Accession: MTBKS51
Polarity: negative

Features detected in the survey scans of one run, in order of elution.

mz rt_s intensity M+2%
299.272 800 8.1e0 -
279.169 801 1.1e1 -
118.997 801 6.1e0 -
325.195 801 1.2e1 -
681.444 802 2.4e1 -
112.985 802 1.5e1 -
189.853 802 8.1e0 -
743.462 802 1.7e1 -
486.292 803 3.4e1 -
137.010 803 2.9e1 -
311.167 803 2.5e1 -
112.989 803 2.3e1 -
134.899 803 1.7e1 -
172.868 803 1.6e1 -
686.490 803 1.5e1 -
173.931 804 7.1e0 -
457.805 804 7.1e0 -
681.451 805 2.9e1 -
137.013 805 2.7e1 -
184.872 805 7.3e0 -
641.412 805 1.2e1 -
311.175 806 2.6e1 -
146.938 807 1.6e1 -
171.876 807 8.6e0 -
518.966 807 8.1e0 -
103.924 807 5.1e0 -
114.941 808 2.0e1 -
145.929 808 1.3e1 -
486.282 809 2.8e1 -
112.985 809 1.8e1 -
682.455 809 1.2e1 -
465.315 809 6.1e0 -
126.931 809 8.6e0 -
128.931 809 5.1e0 -
637.157 810 7.4e0 -
344.866 810 8.1e0 -
311.169 812 2.4e1 -
816.491 812 7.3e0 -
686.490 812 1.8e1 -
144.925 813 3.8e1 -
142.949 813 8.9e0 -
176.859 814 9.4e0 -
142.940 814 1.2e1 -
681.457 815 2.5e1 -
713.193 815 1.1e1 -
697.476 815 9.6e0 -
744.463 815 8.1e0 -
457.813 815 6.1e0 -
743.477 816 2.3e1 -
199.853 816 2.1e1 -
154.943 817 8.1e0 -
743.494 818 3.0e1 -
174.870 818 2.1e1 -
123.903 818 6.1e0 -
118.932 819 1.5e1 -
344.869 819 8.4e0 -
199.857 819 3.1e1 -
113.927 819 1.3e1 -
741.478 820 5.4e1 -
685.485 820 4.6e1 -
274.795 820 8.9e0 -
832.514 820 1.0e1 -
101.938 821 2.2e1 -
145.939 821 1.1e1 -
682.454 821 9.1e0 -
174.868 822 2.2e1 -
112.988 822 1.7e1 -
102.943 823 1.7e1 -
707.464 823 1.7e1 -
128.937 823 7.1e0 -
127.937 823 6.5e0 -
686.489 824 2.5e1 -
137.015 824 1.6e1 -
113.930 824 1.5e1 -
162.980 824 7.1e0 -
114.936 824 2.4e1 -
831.505 824 1.8e1 -
176.865 825 1.3e1 -
172.867 825 1.2e1 -
815.485 826 1.5e1 -
685.487 826 5.0e1 -
144.924 826 4.1e1 -
199.851 827 2.9e1 -
833.517 828 8.5e0 -
486.302 828 1.8e1 -
743.492 829 2.8e1 -
136.897 829 1.3e1 -
815.504 829 9.4e0 -
125.931 830 3.6e1 -
101.933 830 1.9e1 -
114.941 830 2.4e1 -
175.873 830 5.1e0 -
452.347 831 9.1e0 -
744.491 831 1.3e1 -
637.148 831 9.1e0 -
685.478 832 3.8e1 -
200.868 832 2.4e1 -
669.502 832 8.5e0 -
518.972 832 5.1e0 -
117.930 832 4.7e1 -
